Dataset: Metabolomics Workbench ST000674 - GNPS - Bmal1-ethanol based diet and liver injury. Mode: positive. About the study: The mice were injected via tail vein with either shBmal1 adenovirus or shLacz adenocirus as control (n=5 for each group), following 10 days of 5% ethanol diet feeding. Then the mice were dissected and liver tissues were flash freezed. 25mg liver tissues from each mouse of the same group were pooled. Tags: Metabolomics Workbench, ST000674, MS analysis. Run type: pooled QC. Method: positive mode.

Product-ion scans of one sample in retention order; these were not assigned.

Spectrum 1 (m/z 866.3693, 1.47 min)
521.139:8% 594.170:15% 638.160:100% 656.171:6% 866.370:90%

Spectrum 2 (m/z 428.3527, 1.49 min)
59.064:2% 88.119:4% 115.078:2% 119.086:6% 120.084:2% 141.071:4% 187.075:100% 243.138:52% 249.119:2% 249.144:4%
267.165:45% 285.175:6% 299.145:4% 299.199:54% 308.192:8% 327.184:5% 327.216:18% 355.262:22% 367.174:3% 368.194:29%
383.215:4% 411.217:10% 428.354:47%

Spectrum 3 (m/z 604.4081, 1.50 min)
184.073:34% 528.349:6% 546.356:100% 587.416:2% 604.415:14%

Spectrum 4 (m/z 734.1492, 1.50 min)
521.138:8% 557.165:4% 594.163:10% 616.173:100% 617.177:3% 638.157:61% 656.180:3% 674.228:21% 734.142:39%

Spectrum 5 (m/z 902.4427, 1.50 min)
616.174:100% 617.178:8% 674.223:25% 902.434:18%

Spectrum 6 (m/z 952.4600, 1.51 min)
568.338:3% 616.177:100% 623.174:3% 624.190:2% 674.231:26% 952.463:9%

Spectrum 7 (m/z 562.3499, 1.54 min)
59.063:2% 86.100:2% 95.085:1% 113.096:9% 125.002:5% 132.144:1% 152.082:2% 184.074:48% 215.172:3% 313.279:3%
377.079:4% 377.111:4% 421.293:4% 433.152:7% 461.185:2% 502.144:2% 504.311:3% 545.211:4% 545.248:17% 562.351:100%

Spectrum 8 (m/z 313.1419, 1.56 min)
65.040:2% 91.055:67% 149.023:100% 205.085:28% 239.077:8%

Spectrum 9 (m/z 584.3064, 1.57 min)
104.105:11% 105.112:3% 146.985:5% 162.952:13% 184.070:5% 184.078:4% 185.076:5% 342.309:5% 371.227:5% 401.273:6%
479.348:5% 496.349:23% 497.345:100% 525.242:90% 566.298:8%

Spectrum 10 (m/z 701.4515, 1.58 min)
373.212:100% 639.167:4% 641.163:11% 701.446:27%

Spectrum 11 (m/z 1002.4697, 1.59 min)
496.341:2% 518.326:2% 616.177:100% 617.186:2% 674.231:24% 944.430:2% 991.687:3% 1002.469:17%

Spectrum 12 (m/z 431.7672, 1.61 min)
112.987:5% 125.004:8% 162.942:7% 184.076:30% 192.954:23% 240.098:3% 295.184:3% 295.197:22% 367.200:100% 414.292:10%
419.251:4% 431.769:94%

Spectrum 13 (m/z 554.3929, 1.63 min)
104.108:2% 184.074:13% 478.331:7% 496.341:100% 554.393:12%

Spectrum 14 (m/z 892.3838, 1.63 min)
521.141:6% 594.166:13% 638.159:89% 656.174:5% 892.383:100%

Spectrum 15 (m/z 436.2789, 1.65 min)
155.011:2% 165.021:8% 282.284:3% 376.190:14% 401.167:3% 418.171:5% 436.284:100%

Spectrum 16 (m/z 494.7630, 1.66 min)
88.116:20% 104.108:14% 118.925:15% 136.936:21% 162.936:5% 184.069:100% 192.956:29% 313.270:19% 431.172:15% 431.199:84%
432.188:51% 436.187:15% 449.190:34% 463.772:69% 464.258:11% 464.268:55% 464.278:27% 472.766:54% 473.270:85% 477.414:15%
479.332:23%

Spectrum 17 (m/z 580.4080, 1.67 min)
184.073:53% 439.306:2% 504.345:3% 522.355:100%

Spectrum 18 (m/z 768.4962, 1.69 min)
104.109:5% 184.074:25% 313.270:3% 459.249:18% 460.253:5% 478.333:5% 485.265:5% 496.341:60% 497.341:23% 518.321:100%
519.324:45% 520.334:2% 522.357:33% 523.361:15% 544.335:23% 545.342:13% 616.179:3% 627.532:5% 707.401:4% 768.498:92%

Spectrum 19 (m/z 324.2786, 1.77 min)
91.057:14% 133.104:17% 135.116:17% 139.013:23% 159.122:25% 181.060:10% 197.099:14% 223.107:67% 241.114:8% 279.097:62%
282.183:58% 296.206:34% 306.228:9% 307.257:100%

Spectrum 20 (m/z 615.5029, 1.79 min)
59.065:4% 89.062:17% 90.067:3% 133.086:30% 134.092:8% 177.113:21% 178.119:6% 221.138:8% 327.204:4% 328.209:4%
371.231:5% 415.254:71% 416.259:100% 496.166:4% 556.163:7% 556.188:4% 570.166:8% 598.459:27%

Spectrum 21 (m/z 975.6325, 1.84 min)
184.075:2% 478.332:4% 496.340:100% 522.356:34% 975.640:57%

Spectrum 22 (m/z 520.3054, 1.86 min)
104.108:10% 105.111:4% 146.981:4% 148.986:3% 184.072:45% 313.276:7% 315.284:3% 321.205:4% 401.197:3% 447.197:5%
457.202:28% 460.252:15% 461.253:100% 475.214:7% 489.783:10% 498.779:3% 502.333:7% 503.258:7% 504.350:4%

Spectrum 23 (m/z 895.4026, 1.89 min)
487.200:2% 557.150:3% 558.169:2% 571.190:5% 614.181:3% 615.174:15% 616.175:76% 617.155:3% 617.175:6% 851.430:2%
895.405:100%

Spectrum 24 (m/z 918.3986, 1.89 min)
521.139:6% 594.169:12% 638.159:85% 656.171:6% 918.399:100%

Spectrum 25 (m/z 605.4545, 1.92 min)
325.213:100% 545.340:3%

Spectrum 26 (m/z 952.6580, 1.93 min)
485.265:9% 544.337:100% 614.181:26% 672.234:11% 952.663:38%

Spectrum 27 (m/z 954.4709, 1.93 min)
616.178:100% 674.228:29% 954.475:14%

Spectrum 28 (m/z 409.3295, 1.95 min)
57.073:5% 71.088:5% 85.104:4% 151.075:12% 163.076:6% 165.092:14% 173.093:2% 177.092:14% 179.107:8% 181.085:2%
191.108:7% 193.122:3% 195.102:4% 201.130:3% 205.121:4% 215.144:4% 219.140:4% 223.131:2% 229.157:3% 233.153:4%
237.149:4% 247.171:4% 251.163:4% 261.185:3% 265.182:8% 275.201:3% 279.194:6% 289.215:3% 293.211:5% 307.225:6%
321.244:8% 335.251:5% 355.301:3% 373.313:6% 391.317:5% 409.332:100%

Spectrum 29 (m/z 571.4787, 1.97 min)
89.061:18% 90.064:3% 133.086:32% 134.089:9% 177.112:19% 178.116:7% 221.139:4% 222.142:3% 265.166:3% 283.175:3%
284.179:3% 327.200:5% 328.207:4% 371.228:86% 372.232:100% 455.138:7% 511.198:10% 512.284:14% 554.437:25% 569.639:2%

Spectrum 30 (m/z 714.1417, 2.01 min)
282.281:8% 300.288:8% 568.112:3% 610.136:2% 610.150:2% 616.178:4% 654.126:100% 672.131:9% 714.146:77%

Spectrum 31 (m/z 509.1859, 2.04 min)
141.068:1% 147.020:2% 159.081:4% 175.008:2% 205.040:1% 213.157:1% 223.053:12% 279.118:4% 303.023:3% 321.028:8%
322.028:4% 323.037:5% 324.032:2% 335.176:3% 378.092:4% 379.099:8% 380.098:11% 380.117:2% 389.205:2% 397.061:12%
435.156:3% 436.140:1% 436.170:7% 453.121:32% 491.333:3% 492.213:7% 492.235:11% 492.349:3% 509.186:100%

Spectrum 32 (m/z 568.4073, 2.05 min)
184.073:14% 492.345:6% 510.356:100% 568.408:11%

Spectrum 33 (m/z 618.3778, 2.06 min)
88.077:1% 88.114:31% 119.086:1% 500.161:1% 531.273:3% 533.341:1% 545.150:1% 558.167:1% 559.166:9% 618.379:100%

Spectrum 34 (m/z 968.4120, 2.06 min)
239.148:2% 438.379:3% 521.143:3% 594.167:4% 616.176:73% 617.177:4% 638.158:56% 656.162:3% 968.412:100%

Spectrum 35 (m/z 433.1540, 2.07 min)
57.072:1% 91.054:1% 117.013:2% 119.087:2% 143.088:1% 147.019:8% 147.115:3% 187.122:1% 205.041:2% 213.166:2%
215.144:7% 223.051:6% 225.068:1% 241.061:3% 244.996:5% 271.202:7% 279.113:9% 321.028:22% 335.178:11% 377.091:48%
433.153:100%

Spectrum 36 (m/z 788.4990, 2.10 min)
184.075:6% 252.271:6% 282.279:79% 300.292:49% 433.159:6% 473.270:3% 474.270:2% 484.121:3% 489.245:2% 531.277:3%
532.276:2% 532.341:17% 533.267:2% 533.314:2% 533.327:3% 534.342:2% 548.294:3% 616.165:3% 617.178:3% 635.143:4%
770.471:2% 771.414:2% 788.498:100%

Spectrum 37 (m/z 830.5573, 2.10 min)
119.086:1% 252.268:2% 264.271:1% 282.279:51% 300.290:25% 531.273:6% 532.340:1% 830.558:100%

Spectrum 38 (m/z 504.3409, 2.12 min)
86.096:1% 104.108:5% 146.980:3% 217.093:1% 235.104:1% 235.115:3% 281.070:6% 313.281:2% 346.210:2% 401.252:1%
445.232:1% 445.272:36% 461.270:1% 469.352:1% 469.372:1% 487.240:29% 504.344:100%

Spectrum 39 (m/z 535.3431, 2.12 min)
119.085:2% 242.077:2% 244.992:4% 279.228:8% 295.194:4% 321.033:4% 322.015:2% 322.041:4% 355.220:6% 377.094:13%
378.091:18% 433.156:30% 434.158:100% 475.273:5% 475.301:3% 476.270:18% 490.229:14%

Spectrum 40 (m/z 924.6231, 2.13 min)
195.122:25% 377.327:48% 394.353:100% 510.332:3% 510.357:7% 531.271:5% 531.299:2% 532.337:6% 548.307:6% 553.255:2%
569.211:3% 569.239:2% 570.257:3% 570.352:7% 616.177:8% 617.178:26% 618.184:25% 618.301:3% 668.169:4% 804.364:6%
804.407:2% 847.646:3% 864.482:4% 924.617:25%
